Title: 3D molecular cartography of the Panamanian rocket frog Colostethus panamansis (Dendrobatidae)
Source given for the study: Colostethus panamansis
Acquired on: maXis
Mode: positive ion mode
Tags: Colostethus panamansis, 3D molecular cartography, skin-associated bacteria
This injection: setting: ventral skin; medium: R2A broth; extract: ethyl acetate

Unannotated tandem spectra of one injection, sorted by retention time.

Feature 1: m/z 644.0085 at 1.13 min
122.9246 25 | 124.9263 3 | 143.9169 3 | 166.9157 3 | 190.9070 5 | 191.0771 21 | 207.0475 11 | 220.9313 4 | 223.0230 6 | 232.9059 8 | 236.9066 5 | 237.0663 5 | 242.9209 5 | 256.0754 2 | 258.8945 5 | 258.9229 3 | 269.1092 3 | 272.9437 3 | 288.9244 6 | 290.9147 4 | 304.8915 13 | 305.0607 6 | 323.0453 4 | 327.0683 3 | 358.9991 3 | 368.8784 3 | 373.0399 9 | 374.0369 3 | 385.9099 3 | 410.9119 4 | 422.1446 3 | 428.1456 3 | 440.9078 2 | 441.1043 3 | 488.9742 2 | 644.0085 100

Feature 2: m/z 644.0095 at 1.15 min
106.9496 7 | 122.9231 49 | 124.9216 8 | 158.9623 8 | 190.9097 17 | 191.0775 33 | 206.8815 4 | 207.0519 25 | 220.9336 5 | 223.0278 7 | 226.9511 14 | 232.9079 7 | 236.9031 24 | 237.0662 15 | 238.9133 6 | 242.9240 31 | 244.9348 5 | 253.0453 6 | 258.8991 20 | 288.9186 34 | 290.9123 4 | 300.8957 6 | 304.8941 39 | 305.0557 8 | 305.8867 5 | 306.0630 5 | 306.8842 7 | 320.8567 5 | 321.0375 5 | 322.8604 4 | 356.9012 4 | 362.8699 5 | 373.0468 8 | 378.8957 6 | 394.8697 5 | 644.0089 100

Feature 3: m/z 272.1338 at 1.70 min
98.0596 5 | 125.0711 23 | 150.0544 5 | 152.0842 6 | 153.0652 93 | 154.0698 5 | 167.0841 3 | 195.0764 100 | 196.0787 19 | 213.0866 63 | 214.0826 3 | 255.1095 6 | 272.1328 17

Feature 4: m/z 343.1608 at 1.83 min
105.0490 8 | 114.0562 8 | 116.0769 7 | 127.0858 100 | 128.0935 8 | 130.0836 6 | 132.0185 8 | 133.0643 6 | 138.0634 11 | 139.0866 24 | 141.0643 7 | 155.0796 13 | 156.0845 6 | 157.1106 8 | 163.0813 7 | 168.0876 7 | 171.0735 7 | 189.0852 81 | 193.1139 8 | 196.0724 6 | 205.0903 6 | 206.0800 6 | 209.0999 7 | 211.1523 7 | 223.1033 6 | 223.1270 6 | 225.0936 6 | 241.0871 9 | 244.1297 6 | 245.1712 8 | 247.1440 7 | 253.0423 6 | 253.1589 9 | 282.1504 7 | 286.1379 15 | 333.1816 8

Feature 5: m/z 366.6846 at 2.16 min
129.0663 15 | 141.1013 100 | 142.1035 12 | 145.0617 22 | 156.0744 9 | 163.0707 65 | 167.1194 9 | 183.1151 16 | 184.0745 10 | 195.1084 19 | 197.0566 9 | 202.0809 50 | 220.0939 11 | 224.1412 10 | 228.1038 11 | 234.1207 29 | 248.1416 11 | 252.1340 12 | 257.1510 10 | 259.1024 31 | 269.1612 11 | 273.1265 13 | 276.1342 12 | 279.1438 9 | 291.1345 22 | 295.1770 21 | 296.1758 16 | 297.1529 27 | 314.1792 55 | 323.1729 27 | 325.1507 11 | 330.1353 25 | 333.1561 9 | 340.1956 10 | 351.1650 10 | 352.1806 10

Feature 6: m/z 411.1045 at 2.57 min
96.0425 19 | 97.0301 10 | 126.0542 24 | 129.1011 12 | 141.0645 13 | 143.0319 13 | 144.0656 100 | 145.0456 10 | 154.0284 10 | 156.0243 9 | 156.0621 9 | 159.0534 21 | 162.0734 8 | 169.0717 9 | 174.0822 10 | 185.0908 10 | 187.0665 8 | 188.0374 9 | 195.0818 10 | 199.0508 22 | 200.0523 10 | 204.1337 10 | 211.0548 20 | 213.0834 18 | 214.0495 13 | 214.0695 10 | 231.0768 18 | 241.0631 39 | 259.0700 30 | 260.0711 9 | 277.0872 17 | 284.1243 9 | 291.1679 8 | 333.1876 8 | 389.1724 10 | 406.1866 11

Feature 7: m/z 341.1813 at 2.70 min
103.9248 4 | 112.0541 4 | 115.0843 12 | 126.0570 4 | 128.0685 4 | 130.0482 4 | 130.1012 5 | 147.0753 45 | 148.0832 4 | 158.0912 9 | 159.0808 6 | 166.0591 4 | 169.0650 5 | 181.0968 4 | 190.0682 5 | 193.1001 5 | 193.1351 4 | 195.0696 7 | 198.1128 5 | 199.1042 8 | 204.0502 5 | 208.1051 4 | 211.0717 6 | 211.1451 4 | 215.1246 5 | 222.8970 6 | 227.0988 11 | 228.1022 5 | 231.0512 5 | 244.1296 100 | 245.1296 15 | 252.9397 5 | 276.1667 4 | 292.1349 4 | 338.8548 4 | 341.1789 15

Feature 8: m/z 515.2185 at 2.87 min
95.0611 6 | 115.0842 16 | 127.0830 6 | 130.0472 7 | 130.1070 5 | 140.0806 7 | 147.1100 5 | 152.0809 10 | 154.0916 6 | 155.0421 18 | 158.0949 5 | 166.0579 5 | 172.0702 16 | 202.9706 7 | 205.0815 17 | 223.1382 5 | 233.9753 8 | 256.9865 5 | 302.1312 6 | 304.0502 6 | 306.1060 6 | 311.1447 7 | 326.1400 7 | 329.1599 6 | 340.1581 5 | 344.1625 8 | 351.1506 13 | 368.1708 10 | 386.1835 24 | 387.1807 8 | 426.1917 5 | 456.1659 8 | 475.2303 5 | 478.0329 5 | 495.2627 7 | 515.2138 100

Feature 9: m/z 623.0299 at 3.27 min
269.9358 4 | 289.9401 6 | 331.9524 12 | 351.9586 6 | 393.9692 16 | 413.9753 13 | 415.9710 11 | 455.9864 20 | 457.9827 5 | 475.9903 18 | 477.9885 31 | 478.9895 4 | 540.0048 86 | 541.0079 11 | 558.0146 30 | 623.0304 100

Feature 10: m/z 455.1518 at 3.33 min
112.0512 100 | 112.0799 5 | 129.0648 3 | 134.0420 3 | 143.9435 4 | 175.1220 4 | 184.0736 4 | 189.0816 8 | 192.0787 4 | 199.9774 4 | 208.1077 3 | 209.0257 3 | 209.1285 15 | 218.0940 4 | 224.9939 3 | 226.0846 6 | 226.1539 22 | 227.1568 5 | 288.0382 4 | 324.0618 6 | 328.1602 4 | 354.1395 3 | 378.1664 3 | 419.2353 5 | 436.1494 7 | 440.1296 3

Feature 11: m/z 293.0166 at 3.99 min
109.0735 6 | 110.9772 10 | 121.0768 7 | 122.0744 6 | 128.0683 6 | 128.9813 14 | 130.0484 8 | 134.0064 9 | 138.9688 19 | 140.1083 6 | 145.0583 7 | 146.9930 5 | 148.0997 13 | 155.0804 7 | 156.9837 27 | 157.9795 5 | 161.0445 7 | 165.0061 24 | 171.0762 8 | 172.0862 6 | 174.9904 50 | 175.9955 9 | 179.0372 7 | 180.9768 7 | 181.1009 6 | 188.0425 6 | 192.9996 100 | 194.0965 8 | 203.1459 6 | 211.0126 60 | 227.0591 7 | 230.0427 8 | 232.1111 6 | 237.0433 7 | 275.0099 11 | 276.0090 6

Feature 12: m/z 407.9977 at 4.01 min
102.9483 7 | 117.9708 8 | 128.0713 5 | 143.9554 6 | 143.9897 7 | 145.9660 13 | 149.9589 5 | 159.9428 7 | 161.9580 10 | 162.9658 5 | 165.9536 6 | 171.9529 11 | 172.9521 12 | 177.9529 10 | 177.9761 9 | 179.9699 29 | 180.0647 5 | 180.9748 7 | 189.9553 36 | 190.9630 30 | 192.9670 9 | 205.9577 16 | 207.9664 100 | 208.9765 11 | 210.9734 7 | 213.0820 7 | 215.9676 8 | 225.9745 27 | 226.1162 7 | 227.1054 6 | 242.0977 5 | 261.9790 7 | 289.9811 5 | 305.1084 6 | 307.9840 19 | 308.9823 6

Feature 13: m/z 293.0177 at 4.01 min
107.0502 7 | 109.0732 6 | 114.0499 6 | 118.9377 5 | 120.0412 6 | 121.0277 6 | 122.0945 5 | 123.9623 5 | 127.0733 8 | 129.0978 5 | 138.0525 8 | 141.1002 9 | 151.0398 6 | 152.0448 5 | 154.0644 7 | 156.9788 17 | 164.0421 5 | 165.0082 11 | 174.9913 75 | 177.9840 6 | 181.0482 5 | 182.1117 5 | 185.0984 5 | 192.0928 7 | 193.0011 100 | 194.0055 5 | 195.0677 7 | 202.0925 5 | 211.0126 32 | 213.1283 8 | 225.0549 6 | 231.0411 5 | 233.1025 5 | 249.1211 5 | 261.1303 5 | 280.1504 5

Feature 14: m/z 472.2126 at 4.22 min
112.0836 10 | 115.0835 6 | 127.0843 7 | 129.1006 5 | 130.0580 8 | 140.0815 6 | 148.0647 13 | 156.0114 5 | 170.0445 5 | 171.0494 6 | 181.0936 12 | 187.0714 16 | 187.1194 6 | 205.0849 22 | 206.0833 6 | 207.0920 5 | 209.0879 23 | 213.0807 5 | 221.0893 5 | 225.0849 5 | 227.0390 5 | 251.1155 5 | 265.1357 5 | 268.1424 20 | 270.1516 5 | 276.0131 6 | 280.1407 8 | 297.1684 6 | 298.1626 5 | 325.1529 5 | 326.1427 5 | 343.1745 32 | 344.1711 8 | 359.1577 5 | 413.1651 6 | 472.2138 100

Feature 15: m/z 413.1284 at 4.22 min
107.0586 7 | 118.0885 8 | 119.0580 6 | 133.0770 6 | 142.1023 5 | 149.0691 8 | 163.0505 9 | 167.0421 9 | 174.0610 9 | 175.0513 6 | 176.0828 35 | 177.0683 23 | 177.1648 6 | 178.0728 11 | 178.0924 8 | 182.0674 7 | 191.0433 6 | 191.0633 8 | 194.0947 10 | 196.0495 7 | 199.0707 7 | 204.0725 24 | 205.0610 100 | 206.0675 7 | 209.0939 6 | 211.0720 7 | 222.0890 6 | 240.1288 6 | 244.1712 8 | 267.0560 6 | 311.1837 5 | 312.9551 7 | 316.9842 6 | 331.1002 5 | 352.1034 9 | 368.1339 6

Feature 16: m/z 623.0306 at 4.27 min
287.9479 4 | 289.9422 7 | 290.9305 5 | 291.9381 4 | 331.9528 11 | 351.9585 10 | 352.9435 4 | 373.9632 4 | 393.9710 24 | 413.9760 14 | 415.9721 13 | 455.9871 19 | 457.9839 6 | 475.9929 20 | 477.9895 33 | 478.9875 5 | 540.0057 95 | 541.0084 11 | 558.0159 29 | 623.0322 100

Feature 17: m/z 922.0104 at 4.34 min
204.0870 3 | 215.8253 3 | 235.9621 3 | 334.1443 4 | 334.8953 3 | 350.8438 3 | 350.8922 12 | 416.8436 3 | 430.8573 10 | 431.9607 3 | 433.6619 3 | 436.8707 3 | 445.8527 3 | 448.8630 4 | 549.7664 3 | 576.7453 3 | 580.2218 4 | 631.2608 4 | 678.0180 4 | 795.1446 4 | 922.0051 100

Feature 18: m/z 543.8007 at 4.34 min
150.0491 6 | 152.0541 19 | 153.0648 6 | 195.0765 11 | 201.1272 7 | 213.0873 9 | 231.0938 17 | 232.1071 8 | 240.1087 6 | 242.8883 7 | 249.8677 17 | 259.0772 8 | 263.0674 6 | 266.8996 7 | 267.8813 33 | 271.1486 7 | 281.0922 6 | 283.0124 7 | 283.0611 7 | 285.8865 23 | 286.8992 15 | 329.1176 10 | 347.8506 80 | 348.8585 15 | 349.1415 9 | 365.8615 100 | 366.8606 9 | 395.7190 8 | 397.7017 6 | 410.2196 7 | 419.1750 6 | 442.8703 7 | 444.0387 7 | 457.2076 6 | 483.6982 8 | 498.7335 7

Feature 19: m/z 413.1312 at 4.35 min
95.0498 7 | 106.0512 6 | 110.0584 7 | 120.9663 100 | 138.9776 14 | 149.0672 11 | 162.0670 5 | 167.0480 12 | 174.0513 4 | 176.0814 11 | 177.0838 6 | 192.0732 4 | 204.0732 7 | 205.0598 13 | 206.0654 8 | 207.0589 4 | 216.1366 5 | 218.9428 23 | 222.0864 6 | 236.9443 7 | 238.9324 6 | 254.9484 4 | 268.1383 5 | 271.0531 5 | 286.0966 5 | 297.1638 5 | 324.1599 4 | 349.1107 7 | 350.0722 5

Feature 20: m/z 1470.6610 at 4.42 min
196.9608 91 | 260.0851 3 | 287.0551 4 | 294.8664 3 | 294.9386 77 | 295.0509 3 | 296.9480 3 | 392.9146 100 | 394.9135 3 | 447.1862 4 | 467.0926 3 | 490.8914 93 | 492.8873 6 | 571.0251 3 | 588.8672 58 | 589.8804 4 | 590.8812 5 | 686.8494 40 | 688.8587 5 | 784.8212 29 | 788.0355 3 | 882.7977 11 | 884.7952 4 | 980.7946 10 | 1078.7650 5 | 1274.7229 4

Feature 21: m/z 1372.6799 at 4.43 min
196.7755 3 | 196.9594 48 | 281.0894 3 | 294.9377 100 | 295.9438 3 | 297.1521 3 | 392.9145 78 | 393.9274 4 | 490.8908 83 | 492.8923 4 | 588.8674 32 | 626.6158 3 | 686.8431 27 | 784.8245 10 | 882.8085 4 | 980.7906 7 | 1078.7767 3

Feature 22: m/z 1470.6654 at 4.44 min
196.7986 3 | 196.9615 85 | 196.9965 4 | 294.9363 100 | 392.9124 84 | 394.9154 4 | 490.8951 93 | 491.8900 3 | 492.9169 3 | 588.8648 68 | 590.8735 6 | 686.8552 33 | 784.8158 26 | 882.7990 12 | 980.7676 9 | 1078.7632 5 | 1274.7062 4

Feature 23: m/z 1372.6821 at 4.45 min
98.9827 7 | 196.9614 100 | 198.9578 4 | 294.9353 98 | 296.9402 6 | 359.0288 4 | 392.9147 94 | 394.9246 4 | 445.6950 4 | 490.8921 94 | 492.9005 4 | 588.8694 84 | 686.8425 24 | 688.8599 3 | 733.4749 3 | 784.8146 12 | 785.8017 3 | 882.7942 6 | 1078.7208 6

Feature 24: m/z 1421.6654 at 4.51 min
98.9826 8 | 171.0595 3 | 172.0332 4 | 196.9596 100 | 229.0502 3 | 275.0848 3 | 284.9689 4 | 294.9390 72 | 295.0240 6 | 296.9389 4 | 382.2260 3 | 390.1289 3 | 392.9132 90 | 394.9235 4 | 438.6593 4 | 490.8929 77 | 491.9106 3 | 492.9223 4 | 536.8234 4 | 588.8698 37 | 590.8718 4 | 641.7637 5 | 686.8489 37 | 687.0899 4 | 757.8823 3 | 784.8221 27 | 801.8603 3 | 882.8248 13 | 980.7542 8 | 980.7999 12 | 1078.7581 4

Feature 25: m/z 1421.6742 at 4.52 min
98.9843 10 | 185.0896 3 | 196.9621 100 | 198.9698 4 | 294.9366 76 | 296.9538 4 | 392.9163 55 | 394.9113 5 | 490.8912 58 | 492.9115 3 | 507.9188 4 | 588.8667 45 | 589.8654 3 | 610.8434 4 | 631.7187 5 | 637.1249 4 | 684.0715 5 | 686.8444 33 | 784.8299 26 | 882.7973 19 | 980.7493 5 | 1176.7556 3

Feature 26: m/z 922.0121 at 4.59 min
136.9363 7 | 218.9531 5 | 270.9511 4 | 325.0325 4 | 332.8918 6 | 350.8960 47 | 387.1987 4 | 416.8429 5 | 430.8701 48 | 430.9621 4 | 431.8688 5 | 432.2502 4 | 432.8650 4 | 436.6770 5 | 448.8809 4 | 479.7601 3 | 483.7144 3 | 528.8361 5 | 529.2654 4 | 529.9394 4 | 624.8425 5 | 789.9410 4 | 922.0077 100

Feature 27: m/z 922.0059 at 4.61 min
136.9379 7 | 218.9191 4 | 234.9140 6 | 332.8829 8 | 350.8939 27 | 351.0194 3 | 383.1568 5 | 416.8590 5 | 430.8610 34 | 433.9629 3 | 436.8669 3 | 448.8843 4 | 528.8341 10 | 531.0870 3 | 556.2619 3 | 559.2969 3 | 660.1908 3 | 789.9888 4 | 922.0094 100

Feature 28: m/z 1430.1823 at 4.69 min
196.9602 97 | 200.9727 6 | 218.9392 12 | 219.0357 7 | 294.9376 100 | 311.9517 6 | 316.9200 6 | 354.8810 10 | 392.9105 71 | 394.9120 6 | 409.9320 6 | 414.8990 20 | 490.8844 25 | 507.0831 7 | 507.9190 7 | 588.7556 6 | 588.8666 12 | 588.9711 8 | 595.8699 8 | 605.8847 6 | 610.8436 11 | 643.0540 7 | 644.8008 7 | 686.8457 29 | 696.9658 11 | 703.8755 21 | 708.8216 10 | 746.7780 7 | 801.8473 13 | 809.7535 8 | 837.7560 8 | 899.8203 12 | 904.6929 6 | 980.8043 6 | 1095.7603 7 | 1100.7379 7

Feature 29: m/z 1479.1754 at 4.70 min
98.9820 12 | 116.0088 5 | 196.9607 100 | 197.0513 5 | 218.9382 5 | 294.9396 47 | 302.0876 5 | 311.9655 18 | 320.9328 4 | 392.9154 40 | 399.9719 4 | 409.9474 4 | 414.9041 15 | 416.9234 5 | 479.0359 6 | 490.8942 15 | 500.5943 4 | 501.0161 8 | 507.9125 5 | 588.8794 22 | 605.9002 6 | 610.8499 11 | 647.6641 5 | 674.9803 8 | 686.8484 6 | 703.8701 12 | 710.8458 4 | 882.8182 4 | 882.9132 4 | 899.8322 6 | 904.7852 12 | 997.8224 6 | 1002.7466 9 | 1004.7320 4 | 1100.7188 7 | 1100.7843 5

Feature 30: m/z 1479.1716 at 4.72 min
98.9858 5 | 116.0059 6 | 196.7921 4 | 196.9596 100 | 218.9384 4 | 261.0361 8 | 294.9361 68 | 298.1427 4 | 311.9637 9 | 316.9103 7 | 392.9134 22 | 400.9006 7 | 409.9406 13 | 414.8871 4 | 487.1754 4 | 490.8821 35 | 507.9182 13 | 586.1229 5 | 588.8640 16 | 603.0453 4 | 605.8918 10 | 686.8467 9 | 703.8659 7 | 708.8199 4 | 784.8269 13 | 808.7576 4 | 837.0767 4 | 882.8138 4 | 899.8045 5 | 980.7786 9 | 997.8081 5 | 1096.8126 4 | 1298.6674 4

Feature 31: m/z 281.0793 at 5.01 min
98.0625 11 | 102.0594 5 | 114.0552 10 | 114.0876 6 | 136.0088 4 | 144.0632 39 | 146.0760 5 | 152.0421 5 | 166.0553 14 | 167.0566 7 | 171.0742 11 | 177.0889 5 | 182.0412 4 | 185.0909 100 | 200.0596 18 | 217.0771 5 | 218.0802 5 | 263.0724 5

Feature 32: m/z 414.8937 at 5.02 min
120.9653 100 | 122.9658 4 | 127.0837 4 | 129.1026 3 | 143.0814 7 | 149.0568 10 | 155.0644 3 | 169.0938 4 | 171.0742 13 | 188.1084 4 | 218.9431 16 | 226.1207 8 | 240.0921 4 | 244.1273 22 | 245.1117 3 | 254.1482 3 | 256.9359 8 | 268.1235 6 | 301.1516 6 | 318.8904 7 | 320.9990 3 | 336.9073 10 | 339.1706 4 | 340.1848 4

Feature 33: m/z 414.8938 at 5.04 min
120.9658 100 | 127.0851 6 | 138.9754 6 | 141.1012 5 | 143.0840 8 | 149.0589 6 | 150.0611 6 | 155.0807 8 | 169.0939 8 | 171.0762 6 | 172.0768 7 | 180.0117 3 | 212.0974 5 | 218.9407 18 | 226.1126 5 | 244.1293 29 | 245.1290 7 | 248.0550 3 | 252.0874 4 | 253.0320 3 | 254.9586 6 | 256.9331 6 | 268.1277 6 | 283.2543 4 | 300.8838 5 | 301.1487 16 | 302.1587 4 | 318.8977 15 | 334.9123 9 | 336.9061 16 | 339.1636 8

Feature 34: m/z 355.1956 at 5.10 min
129.0932 7 | 130.0493 13 | 130.0898 7 | 141.0628 8 | 142.0806 7 | 147.0746 11 | 147.1122 10 | 149.1142 7 | 154.9335 6 | 167.0773 7 | 176.9486 5 | 180.0717 11 | 181.0968 57 | 182.0972 6 | 192.9675 9 | 209.0913 22 | 210.0888 7 | 212.1051 8 | 212.1429 5 | 213.1205 14 | 214.1278 5 | 217.8814 6 | 223.0676 12 | 232.9743 5 | 240.0835 7 | 241.0878 12 | 244.1686 16 | 248.8842 5 | 249.8804 5 | 256.9276 6 | 258.1018 16 | 268.1520 6 | 282.1162 5 | 286.9771 5 | 337.8556 5 | 355.1951 100

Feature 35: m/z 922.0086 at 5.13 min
215.0724 4 | 218.9443 4 | 227.0873 4 | 231.0998 5 | 312.9446 5 | 321.0426 5 | 332.8911 4 | 338.9058 4 | 350.8810 7 | 368.8950 5 | 416.8733 4 | 430.8563 14 | 431.1513 4 | 514.8550 4 | 534.7717 5 | 546.8024 3 | 552.5605 6 | 577.9913 4 | 628.8912 4 | 629.9124 4 | 633.2277 6 | 922.0142 100

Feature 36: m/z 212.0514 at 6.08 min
106.0647 5 | 118.9668 6 | 124.0780 6 | 125.0712 100 | 127.0858 7 | 136.9272 10 | 139.1140 8 | 140.1090 6 | 140.9172 7 | 154.0719 5 | 166.9483 13 | 168.0504 8 | 178.1110 8 | 184.9609 6 | 185.0178 7 | 185.9156 4 | 186.9724 5 | 195.0777 12 | 195.1232 7 | 202.9636 10 | 203.9403 5 | 203.9683 6

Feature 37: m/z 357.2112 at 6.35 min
111.0385 9 | 123.0822 9 | 129.1026 9 | 130.0490 20 | 130.0854 29 | 138.0909 16 | 142.9788 8 | 144.0704 6 | 147.0757 15 | 147.1131 37 | 155.1145 11 | 157.0827 6 | 173.0554 6 | 180.0735 8 | 183.1139 100 | 183.1483 43 | 184.1178 8 | 184.1463 9 | 187.1078 16 | 196.9892 7 | 208.1044 8 | 212.0493 8 | 217.1072 8 | 221.0915 6 | 225.1145 6 | 240.1530 8 | 245.9206 6 | 246.1777 7 | 246.9117 8 | 251.0197 6 | 256.1434 6 | 260.1613 12 | 268.0851 8 | 338.0623 7 | 349.7672 7 | 357.2130 53

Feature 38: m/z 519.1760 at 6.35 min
113.0166 5 | 114.0492 5 | 128.0673 6 | 129.0990 4 | 148.0344 7 | 155.0813 6 | 166.0508 5 | 173.0532 5 | 175.1231 7 | 189.0867 48 | 200.0551 5 | 208.0579 39 | 209.0617 6 | 224.0562 5 | 226.0677 18 | 244.0814 41 | 245.0821 5 | 260.1028 6 | 263.0584 5 | 288.8768 5 | 289.8444 4 | 298.0871 60 | 302.1072 4 | 305.0988 6 | 317.1143 7 | 327.8510 6 | 330.1315 5 | 363.9062 5 | 371.2367 4 | 383.1301 6 | 412.1976 5 | 418.0855 4 | 429.1515 11 | 447.1589 22 | 468.2008 6 | 519.1742 100

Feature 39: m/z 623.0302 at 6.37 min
287.9476 4 | 289.9411 7 | 291.9385 4 | 331.9524 10 | 333.9498 4 | 351.9579 10 | 353.9551 4 | 373.9648 4 | 393.9713 23 | 395.9650 5 | 413.9777 14 | 415.9727 14 | 455.9870 18 | 457.9849 6 | 475.9930 22 | 477.9877 32 | 478.9879 5 | 540.0056 90 | 541.0092 13 | 558.0151 30 | 559.0178 4 | 623.0323 100

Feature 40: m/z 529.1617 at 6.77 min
102.0542 3 | 104.0526 12 | 120.0658 3 | 133.0295 9 | 144.0718 4 | 146.0633 4 | 150.0604 43 | 150.0917 3 | 151.0528 4 | 154.0540 3 | 155.0472 6 | 171.0765 62 | 173.0833 5 | 183.1499 3 | 199.0752 4 | 217.0831 16 | 219.0797 51 | 220.0802 5 | 225.0960 6 | 227.1053 5 | 247.0738 5 | 265.0854 100 | 266.0865 4 | 267.0731 3 | 284.1154 4 | 289.1588 3 | 358.1784 3 | 393.2093 4
